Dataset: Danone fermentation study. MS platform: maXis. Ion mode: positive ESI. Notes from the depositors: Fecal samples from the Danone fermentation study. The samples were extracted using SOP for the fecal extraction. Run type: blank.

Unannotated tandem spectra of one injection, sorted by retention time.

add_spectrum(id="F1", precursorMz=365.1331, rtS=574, mz=[90.9772,91.9829,92.9828,129.9940,151.0944,158.9637,163.0730,184.8943,226.9517,273.1419,298.9754,363.2213,363.2519,365.1369], int=[138,15,19,19,14,173,14,27,154,13,15,19,41,999])

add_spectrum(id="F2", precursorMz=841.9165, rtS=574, mz=[158.9628,200.9549,226.9508,286.8614,362.9290,430.9147,566.8853,634.8732,634.9500,782.9087,783.5327,783.8665,821.5654,841.9156], int=[131,107,664,71,129,112,226,91,70,70,118,115,106,999])

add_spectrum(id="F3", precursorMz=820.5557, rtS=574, mz=[90.9740,216.9268,226.9517,227.9622,243.9456,362.9269,429.2848,498.9119,798.0532,798.5338,818.0485,818.0957,818.5557,820.5530], int=[59,51,223,45,87,67,45,45,82,68,55,68,58,999])

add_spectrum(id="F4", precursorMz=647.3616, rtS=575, mz=[90.9776,184.8894,226.9526,307.9688,310.8921,337.1046,352.8928,608.8177,611.3931,628.7336,628.7767,629.0939,643.9331,647.3646], int=[140,98,168,90,68,181,96,77,120,76,92,76,68,999])

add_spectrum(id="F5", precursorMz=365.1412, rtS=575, mz=[90.9760,158.9649,159.9695,184.8854,198.0859,226.8718,226.9515,230.9795,243.1007,252.8848,320.8618,362.2527,363.1930,363.2512], int=[518,268,85,90,48,52,999,65,58,102,46,50,58,229])

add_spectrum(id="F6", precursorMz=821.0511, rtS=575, mz=[157.1213,226.9553,352.8970,430.9112,447.9111,515.8990,572.8932,785.5131,797.5663,798.0495,816.8903,818.0779,818.5740,821.0535], int=[43,178,48,52,37,35,35,87,62,50,42,117,75,999])

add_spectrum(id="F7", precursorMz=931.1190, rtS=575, mz=[87.0440,90.9799,216.9215,226.9519,352.8948,362.9255,592.7996,901.5938,902.0958,907.6256,908.1353,923.3327,928.6477,931.1260], int=[69,51,89,257,66,70,60,120,117,78,106,58,89,999])

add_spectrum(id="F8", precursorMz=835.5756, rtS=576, mz=[90.9767,158.9639,226.9495,227.9511,294.9336,362.9245,430.9156,498.8968,505.3226,554.3760,566.8860,702.8572,783.1744,835.5850], int=[65,216,999,83,62,339,156,84,64,91,128,67,71,805])

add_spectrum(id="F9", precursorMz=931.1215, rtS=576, mz=[158.9638,216.9206,226.9496,430.9153,901.6003,902.6048,907.6150,908.1230,909.1105,928.1385,928.6298,928.6871,929.1534,931.1237], int=[56,50,159,53,72,63,74,108,42,124,68,50,106,999])

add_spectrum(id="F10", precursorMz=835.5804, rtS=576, mz=[99.0784,158.9632,226.9502,352.9071,362.9287,363.9273,430.9131,498.8991,566.8859,702.8435,783.5234,783.8540,833.1120,835.5771], int=[50,272,559,55,176,49,152,145,61,73,64,50,56,999])

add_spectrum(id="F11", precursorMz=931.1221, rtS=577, mz=[87.0431,226.9504,362.9258,556.7849,878.6016,901.6077,902.1048,907.6172,908.1198,908.6202,928.1458,928.6446,929.1501,931.1227], int=[24,68,23,19,29,46,33,86,74,53,90,58,60,999])

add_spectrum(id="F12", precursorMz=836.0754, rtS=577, mz=[158.9662,216.9226,226.9522,261.8878,305.8676,362.9247,430.9152,498.9050,530.8527,566.8817,634.8840,702.8771,834.5738,836.0790], int=[144,62,788,54,57,219,313,73,53,92,59,113,74,999])

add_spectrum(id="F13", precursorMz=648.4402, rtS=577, mz=[158.9649,186.1277,226.9500,337.0555,337.1025,338.1081,362.9250,523.6188,623.4282,628.7682,629.1000,645.4733,646.4252,648.4453], int=[121,74,204,119,662,146,107,80,70,117,238,82,353,999])

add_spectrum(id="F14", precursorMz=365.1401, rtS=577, mz=[82.9058,90.9775,91.9785,105.0324,140.9753,158.9631,161.0142,164.0013,184.8871,221.9797,226.9511,363.1800,363.2464,365.1353], int=[20,223,15,15,18,185,23,14,18,20,171,15,71,999])

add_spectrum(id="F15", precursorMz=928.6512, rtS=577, mz=[87.0437,158.9653,200.9528,216.9224,226.9526,878.6052,880.2859,907.6160,908.1125,908.6196,909.1074,925.1055,926.7493,928.6539], int=[457,382,214,182,739,235,196,999,617,439,239,193,189,731])

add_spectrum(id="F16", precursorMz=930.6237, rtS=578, mz=[87.0450,226.9527,329.2409,430.9158,661.4523,878.5966,879.0998,907.6198,908.1307,908.6217,909.1246,928.1455,928.6553,930.6241], int=[36,52,12,13,10,14,18,49,46,47,18,88,67,999])

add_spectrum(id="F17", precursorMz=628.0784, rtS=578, mz=[81.0310,158.9648,216.9243,218.9215,226.9533,365.1436,380.8166,490.8721,580.9061,589.9280,602.4161,617.4041,625.4311,628.0818], int=[61,157,100,85,286,83,60,87,60,61,68,74,101,999])

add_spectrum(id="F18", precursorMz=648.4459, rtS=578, mz=[216.9221,226.9501,333.0857,337.1062,338.1059,396.9783,628.4182,628.7710,629.0897,646.4343,646.5447,646.7686,646.9299,648.4484], int=[80,125,57,404,149,55,80,112,54,170,55,78,57,999])

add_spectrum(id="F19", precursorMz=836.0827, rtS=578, mz=[90.9771,158.9636,226.9529,325.2136,362.9291,390.2556,430.9142,498.8741,498.9083,566.8941,782.8566,806.5354,834.1801,836.0836], int=[95,204,574,41,106,45,82,46,46,54,68,45,44,999])

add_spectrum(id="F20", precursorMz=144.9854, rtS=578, mz=[121.9660,131.9613], int=[999,116])

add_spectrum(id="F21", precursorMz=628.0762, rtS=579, mz=[90.9777,158.9647,226.9495,227.9540,311.2099,420.8844,562.8936,596.0161,604.4487,612.7535,624.4355,625.3860,625.9162,628.0777], int=[55,66,204,49,40,97,40,50,55,51,47,40,56,999])

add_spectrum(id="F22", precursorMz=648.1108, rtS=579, mz=[90.9758,226.9498,244.1726,247.8265,295.8600,337.1016,623.9507,628.0889,628.7392,629.4112,633.3892,645.4982,646.4391,648.1115], int=[89,96,53,76,37,254,36,58,66,46,38,40,64,999])

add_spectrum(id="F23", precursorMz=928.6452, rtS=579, mz=[87.0437,158.9602,184.8895,216.9261,226.9490,430.9183,862.5090,878.6037,879.6060,907.6172,908.1262,908.6207,909.1335,928.6455], int=[283,136,176,212,510,158,144,140,164,568,999,489,200,918])

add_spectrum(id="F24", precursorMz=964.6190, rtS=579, mz=[158.9581,216.9250,226.9520,930.6236,930.9210,931.1240,931.6209,932.1299,960.1550,960.6617,961.1654,961.6629,962.1638,962.6670], int=[106,83,483,999,101,599,617,412,125,593,992,369,256,147])

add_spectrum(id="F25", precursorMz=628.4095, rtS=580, mz=[81.0318,90.9766,158.9650,216.9269,226.9525,247.8379,326.8766,362.9294,422.9058,423.2625,500.9713,590.2874,625.3160,628.4118], int=[37,49,214,56,250,33,47,31,31,43,34,37,45,999])

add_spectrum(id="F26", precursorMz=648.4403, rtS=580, mz=[90.9772,117.0906,175.0343,186.1254,226.9484,337.1111,362.9342,525.3475,611.8995,628.4106,628.7499,646.4343,646.9324,648.4431], int=[36,36,32,36,80,102,34,34,35,47,77,59,111,999])

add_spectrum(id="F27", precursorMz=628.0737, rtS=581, mz=[87.0452,158.9626,187.0012,216.9220,226.9480,305.8745,488.8851,510.3253,527.0792,559.5499,613.0842,613.4197,625.4044,628.0783], int=[47,188,52,176,258,89,82,60,43,43,90,46,78,999])

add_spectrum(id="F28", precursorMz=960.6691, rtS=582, mz=[158.9619,226.9510,362.9284,692.8333,930.6174,931.1203,931.6211,932.1384,957.1220,957.6441,958.1940,958.3146,959.1183,960.6620], int=[73,253,77,53,331,387,145,66,54,71,94,63,67,999])

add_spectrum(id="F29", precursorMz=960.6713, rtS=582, mz=[158.9635,216.9242,226.9523,420.8889,430.9082,626.8437,930.6130,931.1220,931.6197,957.3170,957.6472,958.2062,958.6915,960.6694], int=[47,38,170,27,37,30,172,227,103,34,26,39,38,999])

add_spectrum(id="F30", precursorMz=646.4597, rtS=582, mz=[81.0307,90.9754,117.0915,215.1534,226.9480,233.1682,243.9382,244.1621,337.1082,429.2892,609.3303,611.8782,628.7386,643.0253], int=[630,478,793,445,999,510,445,771,771,456,456,510,619,434])

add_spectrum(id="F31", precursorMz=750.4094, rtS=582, mz=[158.9626,226.9537,430.9062,487.1780,515.9011,653.3118,693.3458,709.2960,709.3812,710.3892,711.3855,712.3795,747.4850,748.4934], int=[93,320,88,86,96,78,244,76,999,461,452,119,127,133])

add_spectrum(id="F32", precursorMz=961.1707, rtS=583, mz=[158.9648,226.9495,362.9221,624.8627,930.6299,931.1249,931.6281,938.3262,957.3085,958.1834,958.6478,958.6961,959.6476,961.1756], int=[31,138,44,42,162,190,71,30,35,92,31,37,142,999])

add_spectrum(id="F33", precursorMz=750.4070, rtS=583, mz=[226.9511,447.9075,487.1768,693.3515,694.3679,709.3821,710.3838,711.3819,711.4525,712.3842,713.4000,725.1370,747.4727,748.5053], int=[74,63,49,150,53,999,284,492,54,159,68,54,95,91])

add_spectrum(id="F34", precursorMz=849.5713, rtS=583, mz=[158.9670,191.0365,226.9518,362.7609,556.7831,762.5012,815.0398,817.4983,826.5848,845.0922,846.5667,847.1082,847.5822,849.5760], int=[252,105,456,108,117,150,135,108,156,159,159,144,273,999])

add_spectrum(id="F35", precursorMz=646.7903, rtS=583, mz=[158.9704,175.1359,186.1241,200.9529,213.1807,226.9516,229.1502,243.9398,267.1725,267.2016,337.1013,340.7395,390.2601,645.0087], int=[272,379,462,340,348,764,325,348,484,363,999,257,280,265])

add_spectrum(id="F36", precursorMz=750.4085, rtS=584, mz=[158.9681,173.1347,226.9515,387.2078,430.9096,471.1431,653.3163,693.3572,709.2984,709.3812,710.3846,711.3826,712.3882,748.4908], int=[40,30,93,39,38,33,33,84,50,999,437,424,139,101])

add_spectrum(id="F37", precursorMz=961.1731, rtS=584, mz=[87.0444,158.9617,216.9216,226.9506,320.8677,362.9250,624.8475,930.6252,931.1118,931.6162,958.1836,958.6825,959.6475,961.1701], int=[29,51,30,165,32,42,26,73,72,48,43,43,175,999])

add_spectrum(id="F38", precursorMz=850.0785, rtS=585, mz=[226.9191,226.9478,311.0064,566.8879,567.8798,805.5284,814.5431,826.5721,827.0530,846.9139,847.0824,847.2631,847.5885,850.0764], int=[85,362,88,135,81,92,106,151,92,183,104,106,142,999])

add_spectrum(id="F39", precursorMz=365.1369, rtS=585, mz=[90.9771,105.0351,108.9842,158.9648,162.9955,184.8883,226.9523,268.9629,298.9755,320.8683,363.0118,363.2072,363.2447,365.1357], int=[235,14,11,153,28,25,218,20,13,20,12,13,35,999])

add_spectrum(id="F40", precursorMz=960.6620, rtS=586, mz=[90.9770,226.9518,337.1036,362.9272,420.8808,488.8922,930.6179,931.1199,936.6501,937.1317,957.1684,957.6771,958.1642,960.6625], int=[28,109,26,32,40,31,91,42,43,32,52,49,40,999])

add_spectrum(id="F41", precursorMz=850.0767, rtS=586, mz=[158.9656,226.9509,496.8425,797.5538,814.5253,815.0271,826.5803,827.5654,831.6625,846.5809,847.1075,847.5947,848.0960,850.0766], int=[84,358,65,52,70,121,153,79,59,66,121,146,59,999])

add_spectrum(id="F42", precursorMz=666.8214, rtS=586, mz=[90.9752,157.1220,158.9623,226.9524,283.2635,324.8917,362.9242,430.9133,647.4314,648.1619,648.4346,648.7692,663.4548,664.4194], int=[116,168,398,999,129,126,819,671,194,121,320,178,163,121])

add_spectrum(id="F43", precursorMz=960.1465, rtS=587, mz=[87.0449,158.9649,226.9502,256.1298,284.8153,420.8839,930.6321,937.1420,937.6420,957.1655,957.3041,957.6586,958.1703,960.1461], int=[28,47,181,28,40,28,38,75,44,96,39,81,52,999])

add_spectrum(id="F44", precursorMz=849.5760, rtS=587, mz=[157.9187,226.9543,243.9393,798.0460,805.5376,814.5440,815.0479,826.5707,827.0526,844.0686,846.5607,847.0928,847.5992,849.5770], int=[43,125,65,36,37,39,44,110,44,35,51,55,108,999])

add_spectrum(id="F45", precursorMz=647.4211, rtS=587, mz=[81.0300,117.0883,158.9642,226.9492,286.8578,287.1833,294.9443,337.1048,389.2499,408.2535,623.9198,641.7723,645.4378,647.4302], int=[91,105,115,121,62,88,62,408,80,83,75,110,65,999])

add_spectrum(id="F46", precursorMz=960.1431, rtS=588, mz=[87.0451,117.0901,158.9662,216.9231,226.9529,362.9298,936.5940,936.6445,937.1315,937.6390,957.1832,957.6638,958.1693,960.1393], int=[34,29,50,31,77,30,33,41,71,61,30,72,38,999])

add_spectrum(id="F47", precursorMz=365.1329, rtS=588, mz=[90.9765,105.0288,111.1148,158.9636,162.0180,184.8851,226.9124,226.9516,227.9517,231.0907,297.0026,320.8652,363.2399,365.1363], int=[231,20,14,232,16,17,22,292,23,19,15,17,19,999])

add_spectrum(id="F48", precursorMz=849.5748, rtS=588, mz=[90.9766,158.9659,207.1949,226.9480,805.5388,824.9399,827.0662,827.5755,835.7606,845.5746,846.9293,847.2544,847.5988,849.5786], int=[89,94,53,213,70,103,89,55,67,57,51,62,98,999])

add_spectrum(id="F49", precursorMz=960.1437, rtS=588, mz=[81.0314,226.9514,930.6241,931.1165,936.6379,937.1477,937.6353,938.1393,957.1640,957.3202,957.6653,958.1675,958.3389,960.1439], int=[24,51,19,43,90,73,42,28,63,24,102,67,23,999])

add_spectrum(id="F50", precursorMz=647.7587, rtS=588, mz=[97.1191,117.0896,226.9534,295.8596,337.1030,338.1084,430.9152,437.2801,563.3850,577.0262,632.4206,643.8484,645.7555,647.7607], int=[30,51,33,33,251,30,34,47,52,31,44,31,36,999])

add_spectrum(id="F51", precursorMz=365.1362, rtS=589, mz=[90.9760,129.0073,158.9652,159.9597,162.0192,163.1513,184.8874,226.9507,227.9468,243.0995,349.1089,363.2016,363.2397,365.1361], int=[236,10,249,12,11,10,9,224,10,24,11,9,21,999])

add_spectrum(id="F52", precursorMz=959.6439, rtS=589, mz=[158.9630,226.9509,624.8479,913.6443,936.6430,937.1436,937.6415,938.1489,957.1697,957.3243,957.5366,957.6752,958.0456,959.6453], int=[21,52,19,11,31,56,37,24,64,13,13,54,13,999])

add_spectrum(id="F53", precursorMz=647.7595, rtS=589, mz=[87.0441,90.9751,226.9506,252.8741,258.1591,286.8628,337.1056,409.2747,589.5531,589.5895,601.3964,611.8776,632.4085,647.7626], int=[52,80,61,32,38,29,236,41,30,31,51,41,55,999])

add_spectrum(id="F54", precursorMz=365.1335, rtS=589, mz=[90.9776,105.0311,158.9636,162.0128,184.1141,184.8857,226.9514,227.9583,230.9813,243.1048,298.9715,335.1458,363.2410,365.1381], int=[215,11,136,10,10,11,231,13,10,21,11,11,27,999])

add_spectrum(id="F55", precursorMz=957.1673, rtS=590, mz=[87.0456,90.9785,158.9652,216.9231,226.9491,362.9291,908.1296,936.6414,937.1490,937.6510,938.1484,938.6495,953.1191,957.1710], int=[280,138,221,159,382,339,206,999,799,323,377,195,171,432])

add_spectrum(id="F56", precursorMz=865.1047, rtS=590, mz=[226.9501,252.8747,362.9276,456.8354,841.9164,842.2668,860.5819,860.9268,861.2642,861.5943,861.9418,862.1120,862.2517,865.1023], int=[553,111,138,96,214,124,87,90,348,110,100,94,94,999])

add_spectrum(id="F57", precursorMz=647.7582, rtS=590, mz=[90.9785,117.0914,158.9621,226.9495,243.9398,258.1639,337.1065,362.9243,373.9048,487.3209,583.3779,645.7829,647.7588], int=[26,31,39,75,44,23,231,20,23,28,21,37,999])

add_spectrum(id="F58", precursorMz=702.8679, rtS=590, mz=[158.9633,226.9505,337.1073,362.9302,365.1343,430.9120,431.9117,566.8860,698.9438,699.4716,699.9699,700.4714,700.7847,701.1200], int=[186,999,90,320,116,526,90,111,139,383,127,119,96,210])

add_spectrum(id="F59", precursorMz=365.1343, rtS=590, mz=[90.9759,129.9876,158.9634,162.0075,162.9980,184.8929,196.0640,207.7719,226.8746,226.9506,256.0409,296.9908,363.2347,365.1369], int=[163,9,197,12,20,22,9,11,10,127,11,19,17,999])

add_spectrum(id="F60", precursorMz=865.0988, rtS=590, mz=[90.9768,158.9632,184.8888,226.9535,362.9299,430.9199,841.9031,860.9137,861.2454,861.5813,861.9223,863.1259,863.5813,865.1031], int=[132,193,132,450,227,132,300,382,153,151,191,130,148,999])

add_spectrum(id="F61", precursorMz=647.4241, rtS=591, mz=[81.0287,90.9762,158.9652,200.1194,226.9489,229.1387,243.9265,337.1091,338.1129,359.1970,430.9047,447.9151,632.4183,647.4243], int=[31,32,25,31,25,25,22,111,32,29,25,20,37,999])

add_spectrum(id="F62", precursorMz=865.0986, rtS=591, mz=[158.9621,226.9490,362.9258,420.8788,462.8454,841.5997,841.9243,860.9153,861.2463,861.6060,861.9305,862.1095,863.5807,865.0970], int=[146,548,206,77,76,68,111,117,254,121,72,120,109,999])

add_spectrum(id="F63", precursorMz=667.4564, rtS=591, mz=[90.9772,158.9627,226.9511,294.9503,362.9240,430.9207,647.4308,647.7541,648.0970,648.4395,648.7860,649.0920,665.9511,667.4561], int=[146,320,999,45,229,69,55,115,62,147,186,53,81,632])

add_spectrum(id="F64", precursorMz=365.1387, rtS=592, mz=[90.9762,92.9823,158.9627,159.9695,184.8862,202.9465,226.9074,226.9510,227.9498,243.0997,244.0970,298.9646,363.2415,365.1343], int=[192,14,133,24,17,14,18,279,23,21,15,28,38,999])

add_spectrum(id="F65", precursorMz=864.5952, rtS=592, mz=[158.9648,226.9501,362.9276,420.8834,556.8652,842.2465,842.5737,860.2271,860.5760,860.9203,861.2536,861.5833,862.1138,864.5964], int=[120,596,196,152,85,152,97,182,330,396,331,265,88,999])

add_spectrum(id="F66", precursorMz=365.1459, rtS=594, mz=[90.9769,158.9360,158.9626,168.9647,220.9827,226.9528,227.9551,230.9975,243.1039,250.9001,284.1175,362.2282,363.1894,363.2430], int=[660,40,578,45,31,999,54,31,40,40,40,48,30,58])

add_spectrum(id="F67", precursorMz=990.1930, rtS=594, mz=[226.9518,285.8151,287.0953,352.9028,430.9211,583.8835,852.7682,936.6525,937.1035,959.6434,960.1451,988.1698,988.6860,990.1906], int=[862,73,77,81,71,101,73,73,79,264,354,95,306,999])

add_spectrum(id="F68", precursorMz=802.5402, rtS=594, mz=[90.9795,117.0912,158.9649,226.9513,268.9505,362.9317,392.8814,430.9133,498.9066,783.8671,787.2223,799.5142,800.9232,802.5396], int=[72,99,217,999,78,164,74,211,209,137,86,99,77,206])

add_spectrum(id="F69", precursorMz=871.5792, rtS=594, mz=[158.9654,226.9503,227.9552,362.9274,430.9167,498.9016,533.2567,566.8862,592.2726,593.2689,594.2803,821.5575,867.5699,871.5779], int=[215,999,135,304,629,166,278,241,174,468,206,114,159,513])

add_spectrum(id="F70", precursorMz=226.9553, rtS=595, mz=[90.9769,144.1070,158.9641], int=[999,32,330])

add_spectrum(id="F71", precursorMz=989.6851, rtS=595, mz=[158.9630,226.9520,362.9197,430.9149,540.8886,896.9001,959.6565,960.1378,960.6529,966.6841,982.7745,987.4713,987.7440,989.6891], int=[49,377,48,62,64,56,80,189,105,54,48,52,51,999])

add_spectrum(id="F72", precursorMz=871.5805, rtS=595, mz=[158.9640,226.9521,362.9319,430.9118,498.8976,533.2463,534.2569,566.8840,592.2717,593.2778,594.2785,595.2881,634.8718,871.5746], int=[169,999,142,181,147,88,107,121,174,320,143,109,90,278])

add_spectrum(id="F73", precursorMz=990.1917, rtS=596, mz=[216.9245,226.9491,362.9313,388.8519,959.6335,959.6665,960.1406,960.6635,961.1450,987.1958,987.7213,988.1325,988.6729,990.1918], int=[112,553,120,56,69,73,155,103,57,56,123,54,767,999])

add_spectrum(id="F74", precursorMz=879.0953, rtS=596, mz=[158.9636,226.9514,243.9354,268.9623,294.9379,430.9018,772.0143,855.5937,857.1047,860.2726,861.2675,876.1189,876.6310,879.0970], int=[205,339,86,77,121,91,76,91,89,128,76,121,118,999])

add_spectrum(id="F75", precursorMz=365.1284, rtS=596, mz=[90.9763,156.8101,158.9643,159.9671,184.8861,226.9516,227.9479,228.9801,230.9750,243.0928,298.0276,311.1510,362.2641,363.2468], int=[890,49,999,64,111,989,74,52,51,62,60,72,52,132])

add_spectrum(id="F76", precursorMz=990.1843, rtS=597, mz=[226.9539,338.1111,362.9261,447.9012,719.8698,959.6631,960.1417,960.6367,961.6663,965.6620,987.2047,987.7084,988.6596,990.1901], int=[390,57,95,81,52,123,112,63,52,80,61,52,385,999])

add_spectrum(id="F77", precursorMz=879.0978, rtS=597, mz=[158.9621,200.9494,226.9522,243.9441,362.9269,856.0781,860.5732,860.8984,860.9281,861.2598,875.9324,877.1324,877.3450,879.0995], int=[115,115,397,95,184,149,98,98,110,100,112,146,98,999])

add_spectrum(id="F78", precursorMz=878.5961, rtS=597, mz=[90.9779,226.9503,243.9424,294.9388,430.9016,566.8888,844.0847,844.5679,855.5989,860.9030,874.1009,875.9451,876.6170,878.5966], int=[85,218,79,106,84,56,83,60,131,57,64,64,108,999])

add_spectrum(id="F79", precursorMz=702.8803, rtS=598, mz=[90.9758,158.9645,226.9507,227.9545,362.9302,363.9315,430.9160,431.9168,566.8886,646.9169,699.4650,699.5647,699.9680,701.1248], int=[76,294,999,107,295,71,499,69,131,77,234,71,145,145])

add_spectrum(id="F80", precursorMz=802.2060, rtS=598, mz=[158.9620,226.9511,362.9221,388.8492,430.9169,498.9010,530.8370,566.8792,696.0953,783.5324,783.8702,799.5135,800.5391,802.2051], int=[240,999,242,78,462,478,139,141,94,83,132,85,153,494])

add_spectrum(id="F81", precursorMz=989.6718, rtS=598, mz=[87.0446,158.9633,226.9504,719.8528,965.6584,966.1700,966.6479,967.1835,986.1682,986.2032,986.6851,987.1748,987.7031,989.6767], int=[47,68,119,50,53,70,32,39,38,41,57,41,42,999])

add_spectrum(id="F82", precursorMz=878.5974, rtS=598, mz=[158.9648,200.9545,226.9529,265.9585,336.9330,362.9287,843.5540,855.5812,856.0845,856.6112,860.9171,874.5796,876.1174,878.6003], int=[74,75,217,72,70,86,87,143,182,85,64,90,73,999])

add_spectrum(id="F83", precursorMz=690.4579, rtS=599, mz=[158.9620,216.9189,226.9476,488.8689,643.4429,666.7675,667.0979,667.4594,667.7908,668.1261,668.4478,668.8358,686.4482,686.7916], int=[226,332,292,169,179,448,372,999,876,561,252,159,153,239])

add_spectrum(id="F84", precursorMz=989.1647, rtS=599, mz=[87.0439,158.9669,226.9540,430.9192,765.5030,959.6378,960.1472,965.6627,966.1594,966.6568,986.1849,986.6810,987.2077,989.1645], int=[30,34,131,23,28,39,26,88,66,59,59,107,50,999])

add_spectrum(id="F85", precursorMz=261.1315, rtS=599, mz=[90.9775,147.0784,148.1211,164.1083,192.1000,193.0909,203.1051,261.1302], int=[82,51,31,17,19,34,24,999])

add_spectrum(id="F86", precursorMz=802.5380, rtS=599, mz=[158.9642,226.9525,294.9379,362.8582,362.9299,430.9154,498.9006,634.8680,709.4999,783.8652,787.2208,800.8890,800.9518,802.5371], int=[336,999,124,79,169,356,268,91,79,101,93,106,81,996])

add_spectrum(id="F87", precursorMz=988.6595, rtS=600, mz=[87.0445,158.9614,203.1304,226.9492,227.9552,362.9315,945.4774,959.6613,965.6469,966.1527,966.6648,986.1705,986.6839,988.6608], int=[52,24,18,128,28,21,18,24,54,65,73,58,76,999])

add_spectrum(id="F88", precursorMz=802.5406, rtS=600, mz=[87.0455,158.9636,226.9513,227.9534,294.9333,362.9234,430.9169,498.8929,783.8732,784.5274,800.0649,800.5480,800.8854,802.5463], int=[93,228,999,83,145,382,440,187,137,83,110,230,85,945])

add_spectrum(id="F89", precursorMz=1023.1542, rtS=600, mz=[90.9771,158.9612,226.9552,243.9361,362.9232,472.9013,988.5324,988.6688,989.1583,989.6636,990.1702,990.6511,991.1819,991.6843], int=[201,345,718,211,179,160,198,999,862,683,281,160,188,137])

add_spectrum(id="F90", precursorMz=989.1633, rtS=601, mz=[87.0440,226.9487,294.9297,362.9273,430.9180,855.8308,965.6497,966.1603,966.6580,967.1692,986.1877,986.6854,987.1963,989.1647], int=[15,97,14,21,27,23,47,79,66,22,47,117,86,999])

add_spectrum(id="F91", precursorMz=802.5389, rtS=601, mz=[87.0462,90.9754,158.9634,226.9505,362.9273,430.9124,498.8989,566.8828,634.8818,783.8567,799.5298,800.0213,800.8901,802.5381], int=[116,88,99,720,143,381,311,111,114,86,124,96,114,999])
